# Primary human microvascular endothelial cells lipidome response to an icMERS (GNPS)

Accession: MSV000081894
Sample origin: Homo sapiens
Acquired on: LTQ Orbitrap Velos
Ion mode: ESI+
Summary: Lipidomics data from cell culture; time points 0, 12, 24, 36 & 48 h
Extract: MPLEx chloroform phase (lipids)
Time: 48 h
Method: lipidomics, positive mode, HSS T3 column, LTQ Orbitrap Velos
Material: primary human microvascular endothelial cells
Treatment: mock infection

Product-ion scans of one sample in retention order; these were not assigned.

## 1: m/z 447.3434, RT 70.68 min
85.106; 25 / 99.116; 19 / 141.090; 82 / 149.020; 6 / 289.051; 100 / 307.162; 31

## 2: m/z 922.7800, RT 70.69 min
339.351; 4 / 575.570; 30 / 601.596; 29 / 603.631; 48 / 623.566; 34 / 625.620; 11 / 649.596; 7 / 651.606; 24 / 887.835; 7 / 905.866; 100

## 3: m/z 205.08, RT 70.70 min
124.879; 36 / 132.974; 35 / 135.116; 51 / 149.131; 100 / 173.963; 37 / 177.090; 41 / 202.233; 34

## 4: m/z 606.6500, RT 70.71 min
294.314; 4 / 296.330; 3 / 300.325; 1 / 350.377; 3 / 352.393; 4 / 354.372; 1 / 356.388; 1 / 577.646; 1 / 588.642; 6 / 589.646; 1 / 606.652; 100

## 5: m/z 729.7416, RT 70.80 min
337.354; 5 / 351.320; 6 / 365.368; 5 / 379.325; 6 / 393.381; 5 / 407.424; 7 / 421.353; 7 / 435.435; 7 / 449.438; 8 / 463.424; 8 / 477.537; 8 / 491.437; 8 / 505.534; 8 / 519.508; 9 / 533.539; 7 / 547.512; 7 / 561.585; 8 / 575.575; 7 / 589.601; 8 / 603.571; 8 / 617.607; 5 / 631.621; 6 / 645.647; 8 / 659.735; 4 / 671.761; 6 / 673.741; 6 / 693.798; 11 / 711.761; 100

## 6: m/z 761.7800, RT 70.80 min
184.073; 100 / 185.076; 12

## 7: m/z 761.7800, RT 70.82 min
184.074; 29 / 185.102; 5 / 701.838; 6 / 705.793; 9 / 715.964; 4 / 725.841; 18 / 726.868; 11 / 727.845; 4 / 729.882; 5 / 742.977; 9 / 743.903; 100 / 744.861; 42

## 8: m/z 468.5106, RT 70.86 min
282.315; 9 / 338.377; 71 / 340.393; 34 / 356.388; 100 / 412.450; 11 / 468.512; 43

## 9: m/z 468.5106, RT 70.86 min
339.400; 35 / 340.382; 36 / 356.384; 100 / 412.473; 14 / 424.513; 7

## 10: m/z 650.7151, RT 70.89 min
295.269; 3 / 300.322; 3 / 310.348; 11 / 323.352; 3 / 356.395; 4 / 368.375; 7 / 398.370; 3 / 632.670; 11 / 633.673; 40 / 650.718; 100

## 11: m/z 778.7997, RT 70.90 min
239.152; 12 / 267.333; 8 / 281.301; 12 / 285.313; 10 / 295.281; 9 / 313.379; 7 / 337.311; 10 / 341.328; 12 / 365.346; 9 / 369.417; 7 / 379.437; 8 / 383.409; 10 / 392.402; 15 / 439.482; 7 / 453.458; 8 / 510.694; 13 / 538.671; 8 / 580.727; 10 / 705.940; 9 / 715.202; 9 / 715.872; 100 / 723.706; 17 / 742.861; 12 / 743.791; 62 / 746.879; 14 / 760.069; 13 / 760.937; 68 / 761.842; 68

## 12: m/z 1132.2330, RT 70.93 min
296.330; 10 / 552.606; 88 / 553.609; 93 / 554.612; 14 / 580.637; 84 / 581.640; 100 / 582.643; 16

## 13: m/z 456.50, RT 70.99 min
300.325; 25 / 301.328; 100 / 302.331; 92

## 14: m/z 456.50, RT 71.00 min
300.428; 28 / 301.362; 100 / 302.324; 88

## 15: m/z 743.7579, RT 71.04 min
281.191; 7 / 295.282; 6 / 309.248; 7 / 323.330; 6 / 337.347; 6 / 351.416; 6 / 365.361; 6 / 379.416; 7 / 393.441; 6 / 407.404; 6 / 421.371; 7 / 435.451; 7 / 449.480; 6 / 463.507; 6 / 477.508; 6 / 491.522; 6 / 519.675; 6 / 533.543; 6 / 547.598; 5 / 575.673; 6 / 617.635; 6 / 673.788; 6 / 685.812; 6 / 687.795; 7 / 697.805; 6 / 707.843; 11 / 725.160; 8 / 725.871; 100

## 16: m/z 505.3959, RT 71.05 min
109.128; 8 / 137.115; 14 / 151.149; 12 / 193.243; 13 / 235.242; 7 / 267.277; 8 / 281.291; 6 / 295.310; 9 / 309.239; 8 / 323.390; 9 / 333.392; 5 / 337.391; 14 / 351.408; 11 / 358.444; 5 / 365.366; 10 / 379.335; 14 / 393.430; 12 / 407.489; 10 / 421.432; 21 / 449.523; 6 / 487.538; 100

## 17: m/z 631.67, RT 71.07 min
151.165; 11 / 165.174; 7 / 179.196; 5 / 309.327; 7 / 337.333; 8 / 351.391; 7 / 362.444; 5 / 379.393; 9 / 390.411; 28 / 391.445; 11 / 393.460; 12 / 407.427; 7 / 421.466; 11 / 435.499; 10 / 449.492; 9 / 463.532; 8 / 477.510; 11 / 491.573; 8 / 505.523; 10 / 519.585; 12 / 533.643; 8 / 547.618; 11 / 561.673; 8 / 575.619; 7 / 604.798; 5 / 612.737; 9 / 613.746; 100 / 614.696; 13

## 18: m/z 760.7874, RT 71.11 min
184.055; 23 / 704.872; 6 / 724.854; 4 / 725.839; 10 / 742.948; 41 / 743.871; 100

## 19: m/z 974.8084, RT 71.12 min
339.310; 6 / 625.605; 21 / 627.603; 41 / 629.659; 43 / 649.610; 8 / 651.632; 28 / 653.636; 43 / 655.632; 7 / 675.640; 23 / 701.657; 10 / 939.952; 9 / 957.309; 8 / 957.960; 100

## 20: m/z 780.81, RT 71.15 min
389.378; 4 / 390.312; 3 / 391.379; 2 / 392.254; 10 / 420.312; 2 / 509.575; 5 / 521.362; 2 / 639.571; 4 / 655.767; 2 / 673.705; 4 / 689.638; 4 / 697.855; 3 / 709.805; 3 / 710.836; 2 / 715.789; 8 / 717.051; 2 / 717.784; 7 / 724.725; 4 / 725.606; 2 / 727.787; 7 / 729.841; 3 / 745.172; 5 / 745.798; 19 / 748.784; 2 / 761.682; 5 / 762.784; 34 / 763.765; 20 / 780.816; 100

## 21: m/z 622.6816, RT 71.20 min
267.306; 8 / 298.346; 9 / 300.362; 60 / 323.386; 9 / 354.430; 10 / 356.420; 100 / 426.442; 9 / 534.712; 5 / 590.697; 5 / 592.747; 5 / 604.775; 30 / 605.732; 38

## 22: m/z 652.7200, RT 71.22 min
356.405; 13 / 634.239; 12 / 635.201; 44 / 635.813; 100

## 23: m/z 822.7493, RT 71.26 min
495.476; 12 / 523.499; 83 / 537.524; 5 / 549.532; 100 / 551.513; 35 / 563.532; 7 / 577.547; 88 / 805.683; 16

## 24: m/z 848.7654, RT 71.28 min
521.506; 9 / 549.531; 100 / 575.590; 30 / 577.544; 52 / 603.583; 33 / 831.768; 21

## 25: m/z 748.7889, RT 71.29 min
424.384; 4 / 695.819; 12 / 713.000; 5 / 713.854; 100 / 730.898; 16 / 731.827; 28

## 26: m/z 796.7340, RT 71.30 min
495.525; 13 / 523.557; 100 / 537.534; 10 / 551.566; 58 / 579.627; 7

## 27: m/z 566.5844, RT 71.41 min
282.315; 20 / 296.330; 16 / 520.579; 100

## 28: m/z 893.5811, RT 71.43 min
339.980; 13 / 501.552; 70 / 519.545; 100 / 580.745; 5 / 819.806; 5 / 837.760; 7 / 865.921; 4 / 875.019; 14 / 875.899; 37 / 876.723; 10

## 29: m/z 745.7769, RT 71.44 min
95.085; 27 / 97.100; 23 / 99.080; 10 / 107.085; 12 / 109.101; 41 / 111.080; 8 / 111.116; 20 / 121.101; 15 / 123.116; 44 / 125.096; 8 / 125.132; 10 / 129.090; 9 / 135.116; 11 / 137.132; 22 / 139.111; 6 / 149.132; 16 / 151.148; 14 / 153.127; 6 / 163.148; 8 / 165.163; 6 / 184.072; 6 / 191.178; 8 / 195.185; 7 / 209.202; 6 / 268.298; 9 / 689.631; 5 / 727.766; 21 / 745.784; 100

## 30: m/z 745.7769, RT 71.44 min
687.851; 8 / 689.810; 6 / 703.856; 6 / 709.841; 21 / 713.946; 6 / 727.027; 5 / 727.860; 100 / 728.769; 5

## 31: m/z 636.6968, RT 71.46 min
282.315; 2 / 296.330; 4 / 300.325; 16 / 324.361; 1 / 328.357; 1 / 338.377; 2 / 352.392; 4 / 356.387; 12 / 604.635; 2 / 618.689; 3 / 636.699; 100

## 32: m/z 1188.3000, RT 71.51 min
580.803; 91 / 581.637; 24 / 608.821; 100 / 609.624; 26

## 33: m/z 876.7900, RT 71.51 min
575.599; 21 / 576.582; 73 / 577.571; 95 / 578.575; 52 / 579.563; 55 / 601.633; 18 / 602.604; 72 / 603.570; 87 / 604.576; 21 / 605.581; 27 / 841.757; 13 / 858.776; 6 / 859.821; 100

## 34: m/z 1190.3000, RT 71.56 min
580.807; 50 / 581.735; 86 / 582.672; 44 / 608.869; 49 / 609.807; 100 / 610.730; 47

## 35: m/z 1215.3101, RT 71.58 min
606.766; 100 / 607.735; 78 / 608.732; 89 / 609.732; 93

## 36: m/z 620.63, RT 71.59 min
282.315; 10 / 298.309; 98 / 326.341; 16 / 338.377; 23 / 354.372; 100 / 364.393; 4 / 382.403; 27

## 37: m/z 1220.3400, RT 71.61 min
608.669; 15 / 609.672; 63 / 610.675; 100 / 611.678; 76 / 612.682; 23

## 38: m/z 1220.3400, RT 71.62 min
609.017; 18 / 609.943; 68 / 610.766; 100 / 611.624; 66 / 612.614; 17

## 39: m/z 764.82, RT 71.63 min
579.662; 4 / 689.058; 5 / 689.890; 10 / 711.978; 20 / 729.846; 81 / 746.240; 5 / 747.076; 42 / 747.900; 100

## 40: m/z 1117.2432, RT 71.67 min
464.415; 11 / 512.446; 45 / 513.358; 8 / 556.571; 9 / 609.021; 14 / 609.768; 12 / 653.399; 7 / 751.301; 7 / 756.879; 8 / 864.877; 8 / 872.891; 8 / 898.190; 8 / 954.456; 6 / 983.216; 10 / 1004.402; 9 / 1054.185; 13 / 1057.213; 13 / 1057.975; 7 / 1059.294; 25 / 1061.124; 15 / 1062.047; 11 / 1071.303; 7 / 1073.162; 7 / 1081.188; 20 / 1086.244; 7 / 1087.904; 9 / 1099.176; 100 / 1100.277; 53

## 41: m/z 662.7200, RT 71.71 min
284.294; 7 / 326.340; 2 / 340.356; 39 / 356.386; 2 / 662.716; 100

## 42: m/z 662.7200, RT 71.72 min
284.267; 14 / 340.326; 100 / 356.401; 9 / 644.695; 13 / 645.701; 16

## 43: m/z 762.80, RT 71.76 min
184.073; 100 / 185.076; 8 / 744.794; 5

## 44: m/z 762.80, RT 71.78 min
184.122; 6 / 269.165; 4 / 283.225; 4 / 311.287; 4 / 339.281; 4 / 367.207; 6 / 381.236; 4 / 479.547; 4 / 535.539; 4 / 577.547; 6 / 709.867; 5 / 727.810; 35 / 744.716; 30 / 745.779; 100

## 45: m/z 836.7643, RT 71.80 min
509.458; 6 / 523.503; 7 / 535.522; 11 / 537.522; 79 / 549.510; 30 / 551.515; 47 / 563.549; 100 / 565.516; 56 / 577.535; 53 / 579.535; 4 / 591.552; 20 / 819.821; 13

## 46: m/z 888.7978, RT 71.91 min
561.541; 7 / 563.531; 9 / 575.541; 20 / 577.520; 16 / 587.548; 5 / 589.540; 100 / 591.545; 24 / 601.575; 19 / 603.556; 53 / 615.580; 19 / 617.563; 27 / 629.564; 5 / 853.773; 7 / 871.142; 8 / 871.859; 50

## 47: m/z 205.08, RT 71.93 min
113.850; 100 / 149.133; 100 / 149.195; 80 / 196.857; 81

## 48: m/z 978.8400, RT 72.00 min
603.547; 12 / 608.710; 8 / 609.799; 10 / 627.543; 4 / 629.562; 13 / 631.603; 17 / 651.551; 14 / 653.569; 10 / 655.593; 4 / 679.594; 32 / 943.851; 5 / 961.873; 100

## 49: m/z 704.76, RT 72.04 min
184.097; 3 / 193.198; 5 / 380.387; 4 / 408.498; 4 / 578.612; 3 / 606.634; 49 / 620.778; 5 / 646.778; 5 / 648.698; 8 / 662.728; 4 / 668.725; 4 / 669.741; 20 / 686.727; 82 / 687.728; 65 / 704.760; 100

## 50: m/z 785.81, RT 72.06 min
281.230; 6 / 309.327; 6 / 323.257; 6 / 337.268; 6 / 351.303; 6 / 365.324; 7 / 379.328; 5 / 393.437; 5 / 407.456; 4 / 421.437; 5 / 435.516; 5 / 449.458; 5 / 477.552; 5 / 491.501; 5 / 519.575; 5 / 533.425; 7 / 589.659; 5 / 603.713; 5 / 645.757; 5 / 659.691; 5 / 687.862; 5 / 727.832; 8 / 729.824; 6 / 739.877; 5 / 749.826; 12 / 766.976; 8 / 767.856; 100 / 768.786; 5

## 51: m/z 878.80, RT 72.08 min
550.500; 6 / 551.484; 5 / 577.615; 30 / 578.581; 93 / 579.498; 100 / 603.582; 10 / 604.603; 37 / 605.550; 45 / 606.554; 7 / 607.572; 8 / 633.566; 5 / 860.940; 5 / 861.803; 28
